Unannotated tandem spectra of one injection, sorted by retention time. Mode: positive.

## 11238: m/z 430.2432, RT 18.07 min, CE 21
(430.2427, 100%)
(158.9641, 100%)
(60.0808, 23%)
(56.0342, 10%)

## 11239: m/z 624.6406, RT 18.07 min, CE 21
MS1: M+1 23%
(569.3193, 27%)
(566.5695, 23%)
(565.1388, 16%)
(513.2553, 37%)
(501.6859, 18%)
(424.8276, 13%)
(350.8445, 16%)
(252.1250, 17%)
(221.0842, 24%)
(201.1894, 14%)
(133.8972, 14%)
(88.1120, 100%)
(81.0008, 14%)

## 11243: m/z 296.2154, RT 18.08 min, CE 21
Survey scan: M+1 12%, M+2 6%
(296.2156, 100%)
(207.1857, 43%)
(125.1073, 21%)

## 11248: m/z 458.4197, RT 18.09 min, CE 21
(155.2553, 57%)
(104.4890, 55%)
(103.5116, 53%)
(88.1122, 100%)
(53.4349, 60%)

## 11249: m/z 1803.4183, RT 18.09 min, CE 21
(1630.5574, 90%)
(751.5929, 72%)
(502.7349, 61%)
(483.3565, 64%)
(479.9370, 67%)
(475.6396, 95%)
(376.6934, 63%)
(350.9984, 63%)
(306.6197, 70%)
(243.2497, 61%)
(202.0896, 100%)
(198.6158, 53%)
(190.4318, 72%)
(160.8516, 68%)

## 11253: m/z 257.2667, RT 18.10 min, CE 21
(257.2668, 100%)
(196.0047, 1%)
(195.0124, 3%)

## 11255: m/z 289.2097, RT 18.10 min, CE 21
(195.2822, 11%)
(187.7709, 10%)
(139.6907, 10%)
(102.9625, 10%)
(92.5932, 9%)
(88.1121, 100%)
(85.2973, 11%)
(63.1221, 11%)

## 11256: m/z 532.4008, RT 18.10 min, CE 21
(485.2309, 24%)
(355.8845, 24%)
(293.9311, 30%)
(241.1242, 27%)
(235.2569, 25%)
(225.2742, 26%)
(212.9136, 26%)
(142.1224, 100%)
(96.0221, 25%)

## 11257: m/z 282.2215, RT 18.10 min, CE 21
(282.2220, 100%)
(277.8499, 4%)
(199.7649, 4%)
(179.9581, 5%)
(144.1486, 4%)
(76.9017, 4%)
(64.0104, 4%)

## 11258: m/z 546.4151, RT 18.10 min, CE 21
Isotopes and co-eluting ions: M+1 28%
(486.7417, 31%)
(165.8646, 36%)
(165.0903, 31%)
(156.1383, 100%)
(151.0671, 36%)
(123.1440, 34%)
(120.9835, 37%)

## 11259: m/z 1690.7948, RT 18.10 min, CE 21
(769.9795, 100%)
(458.9493, 78%)
(288.5757, 74%)
(284.8970, 87%)
(274.7062, 82%)
(231.6601, 83%)
(186.7461, 89%)

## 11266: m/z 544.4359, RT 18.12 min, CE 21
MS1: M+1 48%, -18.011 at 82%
(531.3873, 93%)
(372.8155, 91%)
(305.1951, 81%)
(205.0575, 87%)
(167.8217, 83%)
(154.1593, 100%)
(148.0441, 86%)

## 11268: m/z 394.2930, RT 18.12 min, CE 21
(394.2960, 40%)
(209.1173, 100%)
(189.1865, 29%)
(160.8471, 44%)
(150.0264, 87%)
(149.0236, 45%)
(108.1207, 33%)
(96.1161, 31%)
(64.9771, 34%)
(58.9117, 34%)
(55.9680, 37%)

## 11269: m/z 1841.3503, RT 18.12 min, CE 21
(301.7694, 85%)
(295.8008, 100%)
(281.6207, 96%)
(191.4952, 82%)
(164.8905, 77%)

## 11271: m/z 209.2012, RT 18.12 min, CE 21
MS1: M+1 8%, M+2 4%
(209.2011, 100%)
(167.0339, 1%)
(149.0233, 4%)

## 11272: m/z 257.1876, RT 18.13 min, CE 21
(257.1875, 100%)
(195.0122, 3%)
(188.9073, 1%)
(152.9630, 1%)
(65.9971, 1%)
(55.0679, 1%)

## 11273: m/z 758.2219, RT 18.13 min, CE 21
(758.2208, 100%)
(741.2006, 3%)
(734.0166, 3%)
(698.7389, 3%)
(503.1063, 12%)
(429.0890, 14%)
(415.0363, 14%)
(359.7623, 3%)
(359.0292, 15%)
(355.0704, 13%)
(344.9767, 4%)
(341.0178, 10%)
(320.6932, 3%)
(299.0612, 25%)
(281.0508, 14%)
(271.0988, 3%)
(239.0945, 3%)
(225.0430, 4%)
(221.0843, 8%)
(184.0734, 3%)
(149.0447, 9%)

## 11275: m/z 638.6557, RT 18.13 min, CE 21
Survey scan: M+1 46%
(585.3127, 15%)
(538.5378, 17%)
(477.3152, 13%)
(453.7064, 14%)
(416.7968, 14%)
(330.9680, 16%)
(189.1870, 13%)
(103.1313, 16%)
(102.1278, 100%)

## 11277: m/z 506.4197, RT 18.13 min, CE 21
(470.5454, 96%)
(429.0020, 96%)
(116.1070, 100%)
(60.0097, 83%)

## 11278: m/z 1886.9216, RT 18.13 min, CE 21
(598.3812, 81%)
(471.6053, 100%)
(362.8540, 62%)
(341.0834, 67%)
(155.1370, 77%)

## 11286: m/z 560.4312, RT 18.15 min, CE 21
(518.4496, 75%)
(309.0135, 72%)
(179.2165, 66%)
(177.1146, 65%)
(170.1540, 100%)
(158.9642, 77%)
(60.9759, 63%)

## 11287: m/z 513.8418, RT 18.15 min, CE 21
(435.3362, 100%)
(351.1490, 81%)
(269.9139, 83%)
(244.8123, 93%)
(207.9027, 82%)
(96.9625, 87%)
(78.0482, 82%)

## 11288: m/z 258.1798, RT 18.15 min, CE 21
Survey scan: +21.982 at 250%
(258.1792, 100%)
(225.1045, 3%)
(196.0048, 3%)
(125.1073, 3%)
(103.8781, 3%)
(97.9116, 3%)

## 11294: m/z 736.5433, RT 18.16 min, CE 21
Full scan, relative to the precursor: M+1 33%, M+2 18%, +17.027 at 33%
(736.5421, 100%)
(663.4522, 10%)
(607.4447, 3%)
(607.3926, 14%)
(551.3274, 8%)
(495.2642, 5%)
(406.4046, 3%)
(351.7106, 3%)
(273.8681, 3%)
(114.9362, 3%)
(102.9816, 3%)

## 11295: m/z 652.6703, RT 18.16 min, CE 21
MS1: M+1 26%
(652.6721, 36%)
(617.0778, 6%)
(565.5656, 12%)
(475.4070, 8%)
(469.1999, 6%)
(439.7408, 7%)
(412.2164, 6%)
(378.3252, 6%)
(327.3369, 7%)
(179.1658, 6%)
(169.8493, 6%)
(96.0487, 6%)
(88.1121, 100%)

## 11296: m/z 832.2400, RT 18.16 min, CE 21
(832.2393, 100%)
(783.9077, 6%)
(447.7723, 5%)
(415.0372, 9%)
(355.0704, 50%)
(341.8823, 5%)
(299.0633, 12%)
(281.0516, 12%)
(239.0947, 8%)
(221.0845, 12%)
(95.8706, 5%)

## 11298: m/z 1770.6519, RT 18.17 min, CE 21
(1666.2682, 100%)
(830.9673, 79%)
(592.1708, 83%)
(535.0166, 74%)
(315.5643, 80%)
(247.1466, 82%)

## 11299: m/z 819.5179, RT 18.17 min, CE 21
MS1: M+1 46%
(397.2866, 80%)
(326.9193, 75%)
(315.1837, 70%)
(290.2563, 79%)
(267.7996, 65%)
(185.0256, 71%)
(178.9180, 98%)
(159.9100, 67%)
(156.1747, 100%)
(141.9128, 63%)
(125.0845, 65%)

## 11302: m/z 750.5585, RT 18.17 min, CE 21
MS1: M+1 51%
(750.5580, 58%)
(88.1120, 100%)

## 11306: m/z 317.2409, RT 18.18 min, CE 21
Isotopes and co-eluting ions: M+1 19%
(102.1278, 100%)
(73.8995, 11%)
(71.0488, 10%)

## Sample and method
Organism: Homo sapiens; human cytomegalovirus
Mass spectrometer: Thermo Orbitrap Exploris 240
Run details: method: positive mode, reversed phase C18; material: cultured primary fibroblast cells; time: 72 hours post infection; treatment: HCMV infection with phosphonoacetic acid; strain: primary human foreskin fibroblasts (HFF); dose: 100 ug/mL
Dataset: Measuring PC lipids in HCMV infected fibroblasts treated with phosphonoacetic acid (PAA).
Repository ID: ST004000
